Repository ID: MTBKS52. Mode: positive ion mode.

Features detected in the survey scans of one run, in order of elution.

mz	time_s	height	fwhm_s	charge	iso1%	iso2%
393.298	1032	2.0e1	5	-	-	-
770.721	1032	1.9e1	4	-	-	-
486.505	1032	1.5e1	5	-	-	-
576.918	1032	1.5e1	5	-	-	-
702.687	1032	5.3e1	12	-	-	-
619.435	1032	3.1e1	10	-	-	-
641.569	1032	3.0e1	7	-	-	-
444.338	1032	2.8e1	5	-	-	-
555.567	1032	2.8e1	5	-	-	-
484.482	1032	2.0e1	7	-	-	-
112.088	1032	2.0e1	16	-	-	-
576.925	1032	1.6e1	5	-	-	-
692.686	1033	5.4e1	7	-	-	-
420.314	1033	5.4e1	11	-	-	-
567.565	1033	4.6e1	6	-	-	-
859.610	1033	4.1e1	7	-	-	-
546.501	1033	3.6e1	8	-	-	-
102.128	1033	3.5e1	64	-	-	-
802.803	1033	2.9e1	5	-	-	-
653.671	1033	2.9e1	10	-	-	-
598.621	1033	2.7e1	4	-	-	-
545.463	1033	2.5e1	6	-	-	-
605.901	1033	2.0e1	4	-	-	-
368.387	1033	5.7e1	5	-	-	-
600.538	1033	4.9e1	4	-	-	-
670.618	1033	4.2e1	24	-	-	-
698.651	1033	2.8e1	4	-	-	-
532.487	1033	2.8e1	8	-	-	-
326.873	1033	2.4e1	9	-	-	-
507.471	1033	2.4e1	4	-	-	-
833.663	1033	2.0e1	7	-	-	-
501.867	1033	1.6e1	6	-	-	-
735.770	1033	1.2e1	3	-	-	-
690.672	1034	5.8e1	6	-	-	-
589.535	1034	4.1e1	3	-	-	-
601.544	1034	3.9e1	5	-	-	-
613.537	1034	3.2e1	7	-	-	-
498.502	1034	3.0e1	14	-	-	-
687.655	1034	2.8e1	5	-	-	-
639.556	1034	2.3e1	4	-	-	-
603.398	1034	1.2e1	7	-	-	-
487.365	1034	5.0e1	7	-	-	-
469.924	1034	4.6e1	5	-	-	-
575.524	1034	4.4e1	16	-	-	-
649.633	1034	4.3e1	4	-	-	-
665.677	1034	3.7e1	9	-	-	-
525.510	1034	3.3e1	5	-	-	-
427.297	1034	3.1e1	8	-	-	-
536.519	1035	5.3e1	3	-	-	-
524.516	1035	4.4e1	5	-	-	-
563.528	1035	4.3e1	6	-	-	-
705.705	1035	3.3e1	5	-	-	-
587.531	1035	3.0e1	4	-	-	-
760.744	1035	2.6e1	6	-	-	-
625.520	1035	2.2e1	4	-	-	-
497.476	1035	2.2e1	6	-	-	-
532.399	1035	1.4e1	4	-	-	-
621.610	1035	5.6e1	13	-	-	-
628.577	1035	5.1e1	13	-	-	-
547.492	1035	3.3e1	9	-	-	-
494.465	1035	2.7e1	15	-	-	-
518.463	1035	2.6e1	13	-	-	-
537.909	1035	2.4e1	7	-	-	-
541.552	1035	2.1e1	8	-	-	-
561.518	1036	3.8e1	5	-	-	-
597.602	1036	3.4e1	6	-	-	-
695.493	1036	3.3e1	6	-	-	-
556.577	1036	3.2e1	8	-	-	-
665.467	1036	2.4e1	5	-	-	-
722.547	1036	1.3e1	4	-	-	-
619.588	1036	6.0e1	3	-	-	-
575.415	1036	3.5e1	5	-	-	-
677.670	1036	3.3e1	8	-	-	-
326.873	1036	2.4e1	9	-	-	-
543.453	1036	2.2e1	6	-	-	-
197.976	1036	2.1e1	14	-	-	-
745.741	1036	1.8e1	3	-	-	-
182.189	1037	3.7e1	15	-	-	-
742.498	1037	3.5e1	6	-	-	-
659.629	1037	3.2e1	4	-	-	-
675.660	1037	2.9e1	4	-	-	-
569.859	1037	2.0e1	6	-	-	-
1103.745	1037	1.7e1	4	-	-	-
615.544	1037	3.8e1	2	-	-	-
401.933	1037	3.6e1	9	-	-	-
728.705	1037	3.1e1	3	-	-	-
747.533	1037	3.1e1	5	-	-	-
679.694	1037	3.1e1	4	-	-	-
533.469	1037	2.9e1	14	-	-	-
521.469	1037	2.1e1	7	-	-	-
712.917	1037	1.4e1	6	-	-	-
945.819	1037	1.3e1	5	-	-	-
524.510	1038	5.0e1	5	-	-	-
510.501	1038	4.9e1	23	-	-	-
526.532	1038	4.8e1	22	-	-	-
129.988	1038	4.7e1	27	-	-	-
570.594	1038	3.3e1	17	-	-	-
542.565	1038	3.1e1	5	-	-	-
571.482	1038	2.7e1	7	-	-	-
671.609	1038	2.7e1	5	-	-	-
